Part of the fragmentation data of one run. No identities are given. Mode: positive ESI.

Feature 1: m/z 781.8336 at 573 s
301.092:678;373.112:999;385.182:512;429.174:512;483.221:542;491.256:580;495.297:868;567.314:940;733.453:453;779.501:733

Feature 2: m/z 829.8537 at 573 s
429.181:569;495.300:889;567.320:855;661.391:999;662.400:884;663.404:969;701.392:814;703.402:744;743.436:509;827.500:495

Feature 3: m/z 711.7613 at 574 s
229.100:530;310.138:551;325.139:673;327.255:520;465.239:642;501.228:632;538.411:642;595.423:999;642.433:795;693.459:540

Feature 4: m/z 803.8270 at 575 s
315.101:91;395.136:90;521.309:210;522.314:90;593.328:99;675.374:999;676.375:482;677.377:151;717.419:84;801.475:284

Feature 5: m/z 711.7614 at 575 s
284.087:287;355.804:389;405.325:299;453.325:293;475.383:293;482.176:335;537.416:580;595.416:999;642.412:287;709.542:359

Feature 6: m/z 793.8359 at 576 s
171.117:453;184.070:786;197.004:397;258.144:453;373.184:567;565.296:701;610.443:475;763.518:630;790.511:687;791.482:999

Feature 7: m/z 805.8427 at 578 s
593.334:191;635.320:221;675.371:999;676.373:566;677.379:240;717.420:255;787.492:215;802.479:241;803.492:853;803.562:213

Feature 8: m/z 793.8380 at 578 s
155.110:282;197.135:502;311.255:370;313.098:255;315.161:246;320.870:339;468.375:246;565.293:999;790.505:356;791.484:884

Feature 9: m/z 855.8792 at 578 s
243.084:430;521.298:777;522.307:409;727.444:621;767.431:787;768.443:538;769.463:575;789.514:424;809.475:797;853.505:999

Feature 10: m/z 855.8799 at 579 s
519.294:385;545.310:385;685.395:375;739.440:501;767.433:999;768.442:559;809.476:481;837.499:471;852.482:335;853.504:347

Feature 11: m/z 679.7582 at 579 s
494.230:627;563.255:496;563.421:903;564.260:689;564.430:441;565.442:738;589.245:455;621.286:434;635.447:689;649.264:999

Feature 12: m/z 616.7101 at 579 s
105.068:443;163.110:452;241.126:521;341.168:478;379.234:486;402.303:599;516.361:721;613.338:999;614.356:582;614.447:504

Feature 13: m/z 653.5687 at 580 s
465.227:607;503.243:502;507.278:787;508.281:621;535.269:999;536.278:571;552.272:902;553.280:492;565.243:543;579.254:654

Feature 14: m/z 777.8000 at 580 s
311.255:132;312.260:179;495.287:271;496.295:135;609.363:143;651.373:268;652.374:134;653.380:137;679.404:999;680.408:450

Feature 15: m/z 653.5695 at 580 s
421.238:380;465.230:543;466.236:373;503.245:517;504.255:292;535.267:439;552.272:999;553.275:375;561.243:375;579.263:541

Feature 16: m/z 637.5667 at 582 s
535.274:390;536.277:274;545.255:999;546.262:474;547.270:242;565.274:225;566.276:346;573.250:437;619.288:482;634.461:260

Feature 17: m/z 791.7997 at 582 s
217.211:230;489.248:999;490.242:538;521.312:286;543.291:789;544.298:220;627.464:346;629.429:238;788.500:279;789.519:555

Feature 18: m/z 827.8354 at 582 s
315.104:999;316.111:306;329.130:262;387.129:456;439.285:492;481.199:344;545.309:504;659.338:257;729.419:403;809.467:262

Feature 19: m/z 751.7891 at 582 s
226.954:573;231.183:341;401.190:361;414.297:341;584.467:709;691.456:780;709.382:999;710.382:477;711.374:509;749.525:374

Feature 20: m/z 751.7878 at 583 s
483.321:500;584.473:602;607.382:506;625.349:492;691.459:848;709.376:711;710.382:944;711.366:616;712.391:616;749.499:999

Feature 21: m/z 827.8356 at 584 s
185.041:328;315.103:798;429.172:353;495.292:292;545.309:391;554.307:284;659.336:999;663.365:384;729.419:709;730.423:244

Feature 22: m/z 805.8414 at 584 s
184.072:232;521.317:234;567.316:177;677.387:999;678.391:476;679.394:215;789.516:295;802.483:166;803.487:367;803.574:217

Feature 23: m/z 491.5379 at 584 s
156.042:490;159.110:423;242.284:615;269.306:413;270.318:682;339.169:461;391.209:413;431.159:423;470.429:509;489.346:999

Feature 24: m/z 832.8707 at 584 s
227.950:258;409.152:258;443.183:243;495.294:414;497.294:258;729.417:367;730.427:249;811.495:370;829.511:999;830.509:631

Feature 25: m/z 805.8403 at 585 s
375.241:373;469.277:350;635.341:461;668.375:368;677.388:999;678.392:507;679.403:447;717.412:553;802.483:686;803.487:930

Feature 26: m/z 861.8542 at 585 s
162.141:84;311.260:78;559.246:90;605.282:133;793.508:999;794.509:344;795.513:130;815.481:141;816.502:84;859.520:193

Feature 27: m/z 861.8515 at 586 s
565.292:153;605.292:95;696.418:98;729.401:107;793.510:999;794.514:322;795.514:196;815.489:192;816.506:127;857.520:193

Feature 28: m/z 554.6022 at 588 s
118.048:874;228.028:389;325.264:419;508.259:353;515.422:367;536.506:816;551.629:603;551.891:389;552.374:375;552.417:999

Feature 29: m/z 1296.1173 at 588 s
152.142:31;226.963:38;637.304:68;638.297:66;659.284:999;660.282:493;661.293:140;972.610:34

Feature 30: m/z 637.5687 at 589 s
503.243:194;545.255:782;546.257:309;559.270:999;560.273:471;573.248:360;587.265:348;588.266:193;619.292:759;620.295:431

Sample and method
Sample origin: Cyanobacteria
Mass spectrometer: maXis
Study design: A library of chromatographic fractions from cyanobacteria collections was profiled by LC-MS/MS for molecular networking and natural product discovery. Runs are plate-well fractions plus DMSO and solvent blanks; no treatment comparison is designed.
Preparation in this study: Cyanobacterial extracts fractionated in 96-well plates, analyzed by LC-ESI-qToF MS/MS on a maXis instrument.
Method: LC-ESI-qToF MS/MS, maXis
Study: Cyanobacteria
